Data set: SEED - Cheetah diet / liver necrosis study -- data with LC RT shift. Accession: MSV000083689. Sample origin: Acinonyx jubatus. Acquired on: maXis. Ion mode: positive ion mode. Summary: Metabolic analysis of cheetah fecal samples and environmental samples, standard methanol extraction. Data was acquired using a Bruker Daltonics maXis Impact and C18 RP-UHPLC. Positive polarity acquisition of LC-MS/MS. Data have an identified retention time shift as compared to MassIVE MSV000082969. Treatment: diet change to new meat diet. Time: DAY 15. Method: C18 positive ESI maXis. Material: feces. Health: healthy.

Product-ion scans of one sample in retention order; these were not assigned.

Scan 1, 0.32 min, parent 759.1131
| m/z | rel. int. |
|---|---|
| 121.064 | 43 |
| 138.090 | 14 |
| 622.028 | 100 |
| 623.033 | 14 |

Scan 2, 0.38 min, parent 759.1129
| m/z | rel. int. |
|---|---|
| 121.064 | 32 |
| 138.091 | 13 |
| 622.029 | 100 |
| 623.033 | 13 |

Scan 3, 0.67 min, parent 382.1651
| m/z | rel. int. |
|---|---|
| 84.959 | 7 |
| 138.023 | 7 |
| 156.033 | 10 |
| 174.044 | 9 |
| 184.028 | 100 |
| 185.031 | 7 |
| 202.038 | 98 |
| 203.042 | 6 |
| 220.049 | 37 |
| 283.096 | 19 |
| 301.105 | 5 |

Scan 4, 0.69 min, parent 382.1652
| m/z | rel. int. |
|---|---|
| 84.960 | 8 |
| 138.023 | 6 |
| 156.033 | 14 |
| 174.043 | 9 |
| 184.028 | 100 |
| 185.031 | 6 |
| 202.038 | 90 |
| 203.043 | 6 |
| 220.049 | 35 |
| 283.097 | 14 |
| 301.106 | 5 |

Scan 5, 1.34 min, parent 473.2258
| m/z | rel. int. |
|---|---|
| 116.071 | 23 |
| 122.061 | 8 |
| 133.079 | 5 |
| 195.076 | 78 |
| 196.077 | 12 |
| 213.084 | 11 |
| 223.071 | 100 |
| 224.074 | 14 |
| 294.148 | 9 |
| 322.145 | 6 |

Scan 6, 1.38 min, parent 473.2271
| m/z | rel. int. |
|---|---|
| 116.070 | 17 |
| 195.076 | 43 |
| 196.078 | 6 |
| 223.071 | 100 |
| 224.074 | 18 |
| 225.074 | 6 |
| 294.142 | 10 |
| 322.138 | 12 |

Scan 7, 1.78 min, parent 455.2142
| m/z | rel. int. |
|---|---|
| 116.069 | 9 |
| 122.061 | 4 |
| 156.066 | 4 |
| 195.076 | 62 |
| 196.082 | 5 |
| 223.071 | 100 |
| 224.075 | 15 |
| 276.137 | 5 |
| 294.141 | 5 |
| 322.138 | 7 |

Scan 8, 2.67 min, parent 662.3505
| m/z | rel. int. |
|---|---|
| 231.112 | 12 |
| 302.153 | 4 |
| 345.193 | 48 |
| 346.198 | 6 |
| 359.167 | 6 |
| 373.190 | 55 |
| 374.186 | 14 |
| 384.214 | 5 |
| 385.179 | 6 |
| 402.213 | 66 |
| 403.213 | 26 |
| 430.209 | 60 |
| 431.215 | 15 |
| 432.208 | 4 |
| 444.263 | 4 |
| 448.220 | 5 |
| 472.255 | 8 |
| 473.267 | 5 |
| 501.283 | 7 |
| 529.275 | 100 |
| 530.281 | 30 |
| 531.287 | 7 |
| 623.023 | 5 |

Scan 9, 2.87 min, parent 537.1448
| m/z | rel. int. |
|---|---|
| 129.102 | 5 |
| 205.017 | 99 |
| 206.021 | 14 |
| 213.122 | 8 |
| 223.027 | 100 |
| 224.035 | 8 |
| 225.031 | 5 |
| 241.040 | 79 |
| 242.045 | 7 |
| 259.049 | 28 |
| 371.079 | 59 |
| 372.083 | 16 |
| 389.088 | 12 |

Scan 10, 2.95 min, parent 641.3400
| m/z | rel. int. |
|---|---|
| 72.080 | 11 |
| 127.087 | 17 |
| 136.077 | 7 |
| 157.095 | 7 |
| 173.093 | 4 |
| 197.126 | 11 |
| 202.084 | 4 |
| 206.117 | 18 |
| 216.101 | 10 |
| 217.107 | 5 |
| 217.154 | 13 |
| 233.126 | 6 |
| 234.110 | 20 |
| 235.144 | 25 |
| 236.144 | 7 |
| 244.097 | 17 |
| 256.166 | 8 |
| 261.123 | 100 |
| 262.128 | 18 |
| 279.135 | 7 |
| 360.191 | 21 |
| 361.195 | 6 |
| 477.270 | 8 |

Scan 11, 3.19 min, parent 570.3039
| m/z | rel. int. |
|---|---|
| 86.096 | 6 |
| 130.087 | 4 |
| 134.058 | 19 |
| 136.076 | 5 |
| 162.055 | 100 |
| 163.057 | 15 |
| 171.113 | 5 |
| 204.138 | 4 |
| 225.162 | 15 |
| 245.186 | 9 |
| 247.145 | 19 |
| 271.161 | 6 |
| 275.139 | 35 |
| 276.143 | 12 |

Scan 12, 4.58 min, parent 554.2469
| m/z | rel. int. |
|---|---|
| 148.005 | 3 |
| 395.260 | 1 |
| 413.265 | 2 |
| 484.245 | 2 |
| 500.210 | 2 |
| 501.218 | 1 |
| 502.215 | 1 |
| 502.264 | 3 |
| 518.226 | 4 |
| 536.241 | 13 |
| 537.243 | 6 |
| 538.239 | 3 |
| 539.281 | 2 |
| 551.373 | 3 |
| 552.394 | 1 |
| 554.246 | 100 |

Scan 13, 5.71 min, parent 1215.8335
| m/z | rel. int. |
|---|---|
| 819.512 | 5 |
| 820.510 | 5 |
| 821.524 | 34 |
| 822.526 | 20 |
| 823.541 | 100 |
| 824.543 | 53 |
| 825.544 | 17 |

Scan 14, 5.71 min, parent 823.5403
| m/z | rel. int. |
|---|---|
| 95.085 | 5 |
| 291.162 | 3 |
| 413.236 | 5 |
| 414.243 | 4 |
| 417.241 | 4 |
| 429.234 | 12 |
| 429.262 | 11 |
| 430.233 | 5 |
| 431.250 | 11 |
| 432.252 | 8 |
| 435.206 | 4 |
| 435.253 | 10 |
| 437.230 | 5 |
| 447.237 | 8 |
| 449.258 | 18 |
| 450.268 | 7 |
| 465.256 | 7 |
| 466.258 | 4 |
| 467.265 | 8 |
| 626.383 | 6 |
| 787.505 | 5 |
| 789.528 | 6 |
| 791.530 | 5 |
| 805.525 | 23 |
| 806.525 | 9 |
| 821.524 | 53 |
| 823.541 | 100 |

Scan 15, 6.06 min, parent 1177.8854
| m/z | rel. int. |
|---|---|
| 339.268 | 6 |
| 357.279 | 100 |
| 358.282 | 26 |
| 375.289 | 19 |
| 376.293 | 5 |
| 785.592 | 16 |
| 786.596 | 9 |

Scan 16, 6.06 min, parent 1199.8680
| m/z | rel. int. |
|---|---|
| 415.282 | 100 |
| 416.285 | 26 |
| 417.289 | 4 |
| 433.293 | 13 |
| 807.574 | 17 |
| 808.578 | 10 |

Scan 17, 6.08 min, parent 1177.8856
| m/z | rel. int. |
|---|---|
| 339.269 | 6 |
| 357.279 | 100 |
| 358.282 | 26 |
| 375.290 | 18 |
| 376.293 | 5 |
| 785.593 | 14 |
| 786.596 | 7 |

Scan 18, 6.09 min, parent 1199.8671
| m/z | rel. int. |
|---|---|
| 413.266 | 16 |
| 414.270 | 4 |
| 415.282 | 100 |
| 416.286 | 26 |
| 433.293 | 13 |
| 807.575 | 15 |
| 808.578 | 8 |

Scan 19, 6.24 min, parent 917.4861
| m/z | rel. int. |
|---|---|
| 169.051 | 3 |
| 917.487 | 100 |

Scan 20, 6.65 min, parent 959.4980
| m/z | rel. int. |
|---|---|
| 109.027 | 2 |
| 169.048 | 2 |
| 959.504 | 100 |

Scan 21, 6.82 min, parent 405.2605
| m/z | rel. int. |
|---|---|
| 283.263 | 11 |
| 405.260 | 100 |

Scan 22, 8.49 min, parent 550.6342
| m/z | rel. int. |
|---|---|
| 80.949 | 5 |
| 223.060 | 5 |
| 355.071 | 5 |
| 550.628 | 100 |

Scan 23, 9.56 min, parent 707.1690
| m/z | rel. int. |
|---|---|
| 226.875 | 2 |
| 299.060 | 3 |
| 301.058 | 2 |
| 311.143 | 2 |
| 355.072 | 3 |
| 359.028 | 2 |
| 361.026 | 3 |
| 707.168 | 100 |

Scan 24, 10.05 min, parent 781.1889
| m/z | rel. int. |
|---|---|
| 137.060 | 2 |
| 181.085 | 2 |
| 223.062 | 2 |
| 226.903 | 2 |
| 242.847 | 2 |
| 268.993 | 2 |
| 281.046 | 3 |
| 286.011 | 2 |
| 286.983 | 2 |
| 287.005 | 2 |
| 299.064 | 6 |
| 301.056 | 2 |
| 343.018 | 2 |
| 355.067 | 8 |
| 356.073 | 6 |
| 357.068 | 7 |
| 358.072 | 3 |
| 359.029 | 2 |
| 360.023 | 2 |
| 372.098 | 2 |
| 429.086 | 2 |
| 431.088 | 2 |
| 781.187 | 100 |

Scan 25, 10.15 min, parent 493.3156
| m/z | rel. int. |
|---|---|
| 123.042 | 13 |
| 132.986 | 6 |
| 137.056 | 8 |
| 181.084 | 7 |
| 184.891 | 6 |
| 195.095 | 6 |
| 265.104 | 7 |
| 318.793 | 9 |
| 323.147 | 9 |
| 336.801 | 7 |
| 363.784 | 6 |
| 371.691 | 8 |
| 381.799 | 12 |
| 491.296 | 18 |
| 493.315 | 100 |

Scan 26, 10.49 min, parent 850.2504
| m/z | rel. int. |
|---|---|
| 221.086 | 5 |
| 223.063 | 19 |
| 224.061 | 6 |
| 281.050 | 11 |
| 282.053 | 5 |
| 285.011 | 15 |
| 297.085 | 4 |
| 299.064 | 27 |
| 300.064 | 7 |
| 301.059 | 5 |
| 341.022 | 12 |
| 342.017 | 6 |
| 355.070 | 100 |
| 356.070 | 34 |
| 357.066 | 17 |
| 359.030 | 20 |
| 360.031 | 11 |
| 371.099 | 36 |
| 372.098 | 7 |
| 373.095 | 9 |
| 429.088 | 16 |
| 430.087 | 9 |
| 445.118 | 10 |
| 446.115 | 4 |

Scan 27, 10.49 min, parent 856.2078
| m/z | rel. int. |
|---|---|
| 149.048 | 5 |
| 179.066 | 5 |
| 209.074 | 4 |
| 223.065 | 6 |
| 225.058 | 6 |
| 235.095 | 5 |
| 253.097 | 4 |
| 269.140 | 5 |
| 281.052 | 5 |
| 287.008 | 4 |
| 295.154 | 4 |
| 299.062 | 9 |
| 300.063 | 6 |
| 301.060 | 7 |
| 355.071 | 15 |
| 356.070 | 11 |
| 357.067 | 18 |
| 358.066 | 7 |
| 359.061 | 6 |
| 360.027 | 7 |
| 361.030 | 4 |
| 371.096 | 8 |
| 372.107 | 4 |
| 429.088 | 4 |
| 430.092 | 5 |
| 854.416 | 4 |
| 856.208 | 100 |

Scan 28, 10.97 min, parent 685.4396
| m/z | rel. int. |
|---|---|
| 107.967 | 6 |
| 123.043 | 20 |
| 132.986 | 5 |
| 137.055 | 7 |
| 158.966 | 9 |
| 181.082 | 5 |
| 197.078 | 8 |
| 209.078 | 10 |
| 212.101 | 5 |
| 232.982 | 5 |
| 283.116 | 8 |
| 291.155 | 6 |
| 295.148 | 5 |
| 339.143 | 5 |
| 341.157 | 7 |
| 357.154 | 6 |
| 385.188 | 5 |
| 683.326 | 7 |
| 683.411 | 12 |
| 683.524 | 7 |
| 683.626 | 15 |
| 685.436 | 100 |

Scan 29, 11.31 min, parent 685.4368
| m/z | rel. int. |
|---|---|
| 685.437 | 100 |

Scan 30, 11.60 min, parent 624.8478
| m/z | rel. int. |
|---|---|
| 158.964 | 6 |
| 216.922 | 5 |
| 226.952 | 6 |
| 393.970 | 5 |
| 477.987 | 5 |
| 540.006 | 15 |
| 558.020 | 5 |
| 622.029 | 100 |
| 623.031 | 22 |
